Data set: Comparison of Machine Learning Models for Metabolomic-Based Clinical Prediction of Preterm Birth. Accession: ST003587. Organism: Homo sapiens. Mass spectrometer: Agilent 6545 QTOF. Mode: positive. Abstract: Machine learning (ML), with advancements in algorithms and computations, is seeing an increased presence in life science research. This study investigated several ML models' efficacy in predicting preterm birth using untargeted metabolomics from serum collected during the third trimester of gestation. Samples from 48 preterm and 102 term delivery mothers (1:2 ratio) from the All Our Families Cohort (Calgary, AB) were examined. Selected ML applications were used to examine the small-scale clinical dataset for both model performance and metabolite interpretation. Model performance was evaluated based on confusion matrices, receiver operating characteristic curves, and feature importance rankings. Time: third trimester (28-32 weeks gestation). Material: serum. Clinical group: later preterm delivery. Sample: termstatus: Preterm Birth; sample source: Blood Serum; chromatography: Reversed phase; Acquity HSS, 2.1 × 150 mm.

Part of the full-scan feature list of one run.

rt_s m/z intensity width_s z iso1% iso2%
237 122.096 4.0e3 6 - - -
237 277.152 9.3e3 3 1 11 -
237 182.115 3.9e3 3 - - -
238 122.060 2.5e4 3 1 5 -
238 202.047 7.8e3 3 1 8 -
238 263.073 4.1e3 3 1 9 -
238 291.167 3.8e3 3 1 13 -
239 223.094 7.2e4 4 1 6 -
239 261.121 2.9e4 3 1 8 -
239 183.101 3.6e3 7 1 11 -
240 144.081 5.0e3 3 1 11 -
240 217.097 1.2e4 3 1 10 -
240 195.089 1.0e5 3 1 5 -
240 541.297 4.6e3 15 1 28 8
241 638.351 2.2e4 10 - - -
241 656.361 5.7e3 9 1 27 6
241 175.034 4.1e3 5 1 10 -
241 180.099 6.7e3 6 - - -
242 639.353 5.8e3 10 - - -
242 245.135 1.7e4 5 1 9 -
242 239.088 3.7e3 5 1 15 -
243 197.078 1.4e4 3 1 6 -
243 156.081 5.5e3 4 - - -
244 299.146 2.3e4 5 1 11 2
244 485.272 2.3e4 3 1 19 2
244 167.067 1.3e4 3 1 6 -
244 272.185 4.7e3 3 1 14 -
245 195.098 3.3e4 3 - - -
245 388.220 5.6e4 3 1 13 -
245 182.078 1.1e4 4 1 7 -
246 213.110 9.1e4 4 1 6 -
246 209.078 4.3e3 6 1 9 -
246 319.171 4.1e3 4 1 13 -
247 171.099 1.4e4 4 - - -
248 265.121 3.7e4 3 1 6 -
248 264.124 6.6e3 3 - - -
249 344.193 3.9e3 8 1 17 -
249 393.208 1.2e4 3 1 13 3
249 251.124 3.7e3 3 1 12 -
249 193.084 1.7e4 3 1 7 -
250 245.186 9.9e3 3 1 10 -
250 388.220 1.5e5 3 1 15 1
250 366.237 5.7e3 3 1 17 -
251 287.100 5.5e3 3 1 12 -
251 213.073 5.3e3 3 1 10 -
252 539.268 4.9e3 3 2 56 -
252 105.033 4.6e3 3 1 10 -
253 215.126 4.7e5 6 1 7 1
254 116.049 4.7e3 6 - - -
254 239.125 3.6e4 3 1 7 1
254 269.136 1.3e4 3 1 9 -
254 362.241 8.7e4 3 1 13 1
254 340.258 4.3e3 3 1 22 -
255 603.790 2.1e4 3 2 54 -
255 402.234 4.3e3 3 1 18 -
255 277.095 9.9e3 6 - - -
256 749.419 1.8e4 11 1 32 9
256 510.757 7.1e3 3 2 46 -
256 229.104 4.1e3 6 - - -
256 675.816 8.7e3 3 2 56 -
256 767.429 5.7e3 10 1 35 8
257 203.139 9.1e3 3 1 10 -
257 632.300 7.0e3 3 2 57 -
257 652.366 4.4e3 15 1 39 -
257 289.161 9.1e3 8 1 12 -
257 223.143 6.9e3 4 1 12 -
257 245.135 4.2e3 3 1 9 -
259 191.067 9.8e3 3 - - -
259 237.109 4.5e4 4 1 8 -
259 596.340 2.0e4 4 1 23 4
259 437.234 8.8e3 3 1 16 5
261 251.125 4.0e4 3 1 8 -
261 860.488 1.2e4 10 1 41 -
261 733.330 1.7e4 3 2 73 -
262 156.081 4.9e3 4 - - -
262 878.497 4.1e3 10 1 41 -
263 213.110 4.7e3 4 - - -
264 253.104 6.8e3 7 - - -
264 499.288 7.6e4 10 1 18 2
265 402.234 6.6e3 3 1 15 -
266 223.093 6.8e3 6 1 9 -
267 971.556 5.5e3 12 - - -
267 707.409 1.2e4 6 1 32 6
268 275.136 5.6e3 3 1 10 -
268 481.260 5.8e3 3 1 21 -
269 455.261 4.0e3 5 1 24 -
269 193.084 7.1e3 4 1 9 -
269 241.104 5.1e3 5 1 11 -
270 245.136 8.0e4 3 1 6 1
271 197.078 1.3e4 3 1 7 -
271 333.187 7.3e3 5 - - -
271 174.127 3.8e3 7 1 13 -
271 818.477 6.8e3 8 1 40 10
272 259.151 1.5e4 10 - - -
273 199.094 2.1e4 4 1 6 -
273 513.303 5.8e3 10 - - -
273 279.170 2.1e4 3 1 10 -
274 210.110 1.3e4 3 - - -
275 610.357 1.1e5 4 1 29 3
275 235.094 4.6e4 5 1 7 -
275 218.175 1.6e4 3 1 11 -
276 211.094 4.6e3 5 1 12 -
276 239.125 1.6e4 4 1 9 -
276 525.286 3.9e3 3 1 21 -
278 117.549 5.8e3 4 - - -
278 177.100 1.1e6 4 1 7 -
278 155.118 7.8e4 4 1 6 -
278 331.209 3.1e4 3 1 11 1
278 239.088 5.4e3 3 1 9 -
278 128.107 4.7e3 4 1 8 -
278 150.089 4.4e3 4 1 9 -
279 475.324 6.0e4 3 1 18 2
279 225.073 8.6e3 4 1 9 -
281 377.213 5.0e3 6 1 14 -
281 195.099 4.3e3 5 1 13 -
282 721.425 4.9e4 12 1 30 5
282 207.099 5.8e3 4 1 10 -
283 471.195 1.2e4 3 1 14 24
283 283.151 3.8e3 6 1 17 -
283 269.099 2.6e4 3 1 8 -
283 267.120 1.9e4 3 1 8 -
283 229.106 6.3e3 3 1 11 -
283 397.159 6.2e3 4 1 13 27
284 313.154 1.5e5 3 1 14 1
284 120.080 4.5e3 3 1 9 -
285 944.563 6.5e3 13 - - -
285 624.371 5.7e3 11 1 28 -
285 303.176 5.6e3 9 1 14 -
286 832.493 3.1e4 10 1 35 6
287 735.438 4.5e3 14 - - -
287 239.088 4.0e3 4 1 11 -
288 253.104 1.3e4 3 1 11 -
288 269.135 3.9e3 5 1 13 -
289 139.075 1.1e4 3 1 8 -
289 251.125 5.3e3 9 - - -
289 165.088 5.1e3 3 1 8 -
290 475.325 1.6e5 3 1 21 2
290 453.342 1.1e4 3 1 20 3
290 181.084 5.5e3 7 - - -
291 241.104 1.1e4 7 1 9 -
292 194.115 1.6e4 7 1 8 -
292 225.073 4.5e4 4 1 6 -
292 943.561 1.4e4 13 - - -
292 355.210 4.2e3 3 1 20 -
292 116.107 3.4e4 3 1 5 -
294 153.055 6.7e3 3 1 10 -
295 239.125 3.1e4 3 1 8 -
295 588.408 4.2e4 3 1 23 3
295 347.203 7.7e3 7 1 13 -
296 243.119 7.1e3 9 1 10 -
298 191.068 1.6e4 3 1 7 -
301 271.114 6.4e3 4 1 10 -
303 111.080 3.7e3 3 - - -
303 193.084 4.6e4 3 1 6 -
303 235.093 4.9e3 4 1 13 -
304 205.083 1.7e4 4 1 8 -
305 271.151 1.2e4 5 - - -
305 391.229 6.5e3 7 - - -
305 221.114 5.0e3 4 1 10 -
306 241.104 4.3e3 3 1 9 -
306 128.107 8.4e4 6 1 5 -
306 239.090 1.1e4 4 - - -
306 279.083 5.4e3 3 1 9 -
306 281.174 4.2e3 3 1 19 -
307 273.167 2.1e5 6 1 8 1
307 189.088 5.9e3 3 1 9 -
308 207.062 9.9e3 3 1 9 -
308 701.492 1.1e4 3 1 28 5
311 269.098 5.4e3 3 1 14 -
312 142.123 6.7e4 3 1 5 -
312 251.125 1.4e4 9 1 10 -
314 271.114 2.1e4 3 1 8 -
314 435.255 4.4e3 7 1 20 -
314 207.099 1.2e4 3 1 8 -
315 229.141 4.0e5 9 1 9 1
315 239.089 7.1e4 3 1 7 -
316 709.775 5.7e3 3 2 65 -
316 717.758 4.3e3 3 2 70 -
316 720.766 4.2e3 3 2 71 -
316 698.784 4.6e3 3 2 69 -
318 297.130 1.3e4 4 1 12 -
319 701.492 2.8e4 3 1 26 4
319 261.109 1.5e4 3 1 9 -
319 429.172 1.5e4 5 1 12 2
321 207.099 1.3e4 4 1 8 -
321 267.156 4.7e3 4 1 11 -
322 325.125 1.2e4 3 1 11 -
322 227.125 6.4e3 6 1 10 -
322 221.114 4.7e3 4 1 11 -
323 361.218 4.7e3 9 1 19 -
324 215.065 4.3e3 10 - - -
325 285.130 7.6e3 3 1 11 -
325 193.084 5.8e4 11 1 7 -
325 111.080 1.4e4 9 - - -
325 223.130 4.6e3 3 1 12 -
325 219.098 4.7e3 3 1 12 -
327 237.109 4.7e3 4 1 14 -
328 185.115 3.0e5 4 1 6 -
328 209.114 3.8e3 4 1 12 -
329 223.169 4.5e3 3 1 16 -
330 191.067 9.5e3 4 1 10 -
330 405.244 6.1e3 8 1 16 -
331 313.161 1.8e4 3 1 12 -
332 211.094 3.8e3 4 1 15 -
332 271.151 3.7e3 10 1 13 -
333 255.120 2.9e4 3 1 8 -
334 154.122 4.8e3 3 1 12 -
335 297.130 4.9e3 5 - - -
335 269.135 9.1e3 3 1 9 -
336 257.136 1.4e5 5 1 7 -
336 311.146 1.3e4 12 1 14 -
336 241.068 4.8e3 4 1 10 -
336 160.991 3.7e3 3 - - -
337 249.109 5.1e3 10 1 11 -
338 449.270 5.3e3 8 1 19 -
338 221.078 4.8e3 3 - - -
339 173.117 5.0e3 3 1 11 -
339 195.099 4.3e4 3 1 7 -
341 251.138 2.5e4 3 1 9 -
341 253.104 8.6e3 3 1 10 -
342 128.107 5.2e3 4 1 9 -
342 220.131 8.8e3 3 1 10 -
343 493.296 4.2e3 8 1 19 -
343 229.141 1.0e5 3 1 7 1
344 179.104 8.9e3 4 1 9 -
344 333.143 7.5e3 3 1 13 -
346 253.140 4.0e3 4 1 14 -
346 285.167 4.6e4 3 1 9 -
346 255.120 1.4e4 5 1 10 -
347 205.060 9.9e4 3 1 4 -
347 183.078 8.8e3 3 1 6 -
347 331.208 1.6e4 6 1 11 2
347 210.112 6.1e3 3 1 13 -
349 249.109 4.8e3 4 1 12 -
351 210.102 4.8e4 3 2 16 -
351 213.110 2.3e4 4 1 6 -
351 305.161 2.3e4 2 2 24 -
351 275.079 1.5e4 4 1 8 -
351 135.554 1.1e4 5 - - -
351 131.001 7.7e3 5 - - -
351 173.117 8.9e3 3 1 8 -
351 465.199 7.9e3 2 1 15 -
351 292.069 3.9e3 4 1 9 -
352 239.088 6.7e3 11 - - -
353 239.125 7.9e3 6 - - -
355 130.123 8.6e4 3 1 5 -
355 171.149 7.2e4 3 1 7 -
355 193.131 4.9e4 3 1 6 -
355 221.114 4.5e3 4 1 13 -
355 156.138 4.2e3 4 1 11 -
357 199.130 2.5e4 3 1 7 -
357 233.078 7.7e4 3 1 7 -
357 179.104 5.2e3 4 1 11 -
360 333.143 5.5e3 3 1 18 -
362 463.286 4.0e3 9 1 21 -
364 295.190 2.0e4 3 1 13 2
364 213.110 1.2e4 3 1 7 -
364 203.104 5.3e3 4 1 12 -
365 199.131 1.7e5 4 1 6 -
365 309.130 4.8e4 3 1 9 1
366 207.099 1.1e4 4 1 8 -
366 269.136 5.6e4 4 1 8 -
366 229.143 5.2e3 4 1 9 -
367 369.151 2.6e4 5 1 12 2
369 507.312 3.8e3 9 - - -
370 225.110 1.6e4 3 1 7 -
370 295.114 3.7e3 8 - - -
370 213.110 2.0e4 4 1 7 -
371 285.094 4.9e3 3 1 13 -
372 303.119 4.4e3 3 1 15 -
376 221.114 5.7e3 5 1 10 -
378 144.138 1.4e4 3 1 7 -
378 269.135 1.2e4 4 - - -
378 197.078 7.1e3 3 1 6 -
379 267.120 1.2e4 3 1 10 -
381 341.156 1.3e4 3 1 11 3
383 222.146 4.3e3 8 - - -
384 252.156 5.0e3 3 1 13 -
386 337.161 8.6e3 3 1 15 -
387 315.177 1.6e4 5 1 12 -
387 134.096 5.6e3 3 1 9 -
387 180.102 5.4e4 3 1 7 1
387 369.151 3.7e4 5 1 12 2
387 293.135 5.9e3 4 1 14 -
390 340.208 4.9e3 3 1 14 -
392 238.177 8.0e3 4 1 11 -
395 194.118 1.5e5 3 1 8 -
396 148.112 1.0e4 3 1 9 -
396 267.120 4.1e3 5 1 14 -
397 224.127 1.1e4 4 1 11 -
397 295.150 4.2e3 4 1 15 -
397 233.115 5.6e3 5 1 10 -
397 283.151 2.7e4 3 1 9 -
397 193.120 7.5e3 4 - - -
397 255.156 6.0e3 5 1 12 -
403 170.154 5.0e3 4 - - -
403 119.085 3.8e3 4 - - -
404 295.150 4.1e3 6 1 15 -
407 297.130 4.6e3 4 1 13 -
408 144.138 2.2e4 3 1 7 -
409 193.119 7.4e3 3 1 10 -
411 269.135 1.5e4 3 1 9 -
411 311.182 3.0e4 3 1 11 1
415 235.131 6.1e4 6 1 9 -
416 237.145 7.6e3 5 - - -
416 241.074 4.3e3 4 1 10 -
416 225.110 3.8e4 4 1 7 -
416 247.091 1.2e4 4 1 7 -
416 141.554 6.7e3 4 - - -
416 185.117 5.9e3 4 1 11 -
417 266.173 9.2e4 3 1 8 1
417 226.180 1.3e4 3 1 12 -
417 244.191 1.2e4 3 1 13 -
417 241.119 4.5e3 3 1 15 -
418 213.146 4.1e3 4 1 13 -
419 299.109 2.3e4 3 1 10 2
421 265.104 4.2e3 3 1 11 -
424 261.109 6.6e3 3 1 12 -
425 236.161 4.3e3 8 - - -
426 331.150 9.2e3 3 1 14 -
426 213.146 5.9e4 3 1 6 1
426 279.156 9.7e3 3 1 13 -
429 263.124 5.5e3 3 1 13 -
430 309.130 6.2e3 4 1 12 -
432 297.167 9.1e5 4 1 15 1
432 257.174 4.2e4 3 1 9 1
432 275.185 3.6e4 3 1 11 1
432 177.583 9.8e3 4 2 17 -
432 319.148 9.6e3 4 1 12 -
432 571.343 6.7e3 2 1 26 5
432 593.325 4.2e3 2 1 26 -
432 157.070 4.2e3 4 2 22 -
432 313.132 3.8e3 4 1 13 -
436 235.130 5.5e3 6 - - -
436 131.001 4.0e3 4 - - -
436 201.148 1.6e4 3 1 10 -
436 238.132 1.4e4 3 2 21 -
436 303.110 7.6e3 4 1 11 -
436 219.159 4.7e3 3 1 9 -
436 241.140 4.3e3 4 1 15 -
436 347.208 4.3e3 2 2 43 -
436 149.570 8.8e3 4 - - -
441 213.146 5.1e3 4 1 7 -
441 351.177 3.3e4 4 1 12 2
442 207.135 2.1e4 4 1 9 -
442 261.110 3.4e5 4 1 10 1
443 395.203 1.2e5 4 1 14 2
444 274.273 8.6e3 3 1 17 -
444 227.126 6.7e4 3 1 8 1
445 563.244 6.9e3 4 1 23 6
445 131.001 6.0e3 8 - - -
445 309.128 4.1e3 7 1 14 -
446 303.111 3.2e4 6 1 9 2
446 201.148 2.6e4 4 1 8 -
446 219.159 1.0e4 4 - - -
446 247.119 4.1e3 4 - - -
447 347.209 2.3e5 3 2 33 -
447 238.133 1.6e5 4 2 20 -
447 241.141 6.3e4 5 1 7 1
447 521.262 5.4e4 4 1 16 3
447 538.252 2.2e4 4 1 16 3
447 490.221 2.2e4 4 1 21 3
447 320.101 1.3e4 4 1 9 -
447 127.112 5.9e3 7 1 9 -
447 246.118 5.2e3 4 2 28 -
447 459.291 5.1e3 4 1 20 -
447 339.218 3.8e3 4 2 43 -
447 461.267 3.7e3 4 - - -
447 275.116 3.6e3 4 1 13 -
449 149.570 2.2e4 9 - - -
449 207.135 5.9e3 4 - - -
450 251.124 6.2e3 9 1 12 -
451 237.145 9.8e3 4 - - -
451 263.161 3.9e3 4 1 14 -
452 283.151 4.0e4 3 1 10 1
453 337.161 6.0e3 4 1 15 -
454 184.169 6.9e3 3 1 12 -
454 407.203 2.5e4 3 1 15 -
456 158.153 4.5e3 4 1 11 -
457 214.120 5.7e4 3 1 9 1
457 192.139 5.1e4 3 1 8 -
459 421.181 7.0e3 3 1 16 -
460 286.143 4.1e3 3 1 20 -
461 244.263 3.7e3 4 1 15 -
461 307.150 1.1e4 3 1 13 -
462 355.208 2.8e4 3 1 12 2
463 228.196 5.8e3 8 1 13 -
464 250.177 7.6e4 8 1 8 1
464 279.156 4.2e3 5 1 14 -
465 311.182 2.2e4 3 1 13 1
465 208.133 4.0e3 4 1 14 -
466 451.228 5.0e3 3 1 16 -
466 351.176 5.3e3 4 1 14 -
468 255.167 5.2e3 4 1 12 -
471 244.263 4.9e3 4 1 13 -
471 158.154 2.1e4 4 1 7 -
471 230.248 9.8e3 4 1 15 -
473 228.269 3.1e4 5 1 10 -
473 304.283 4.5e3 3 1 19 -
475 207.135 9.4e3 3 1 12 -
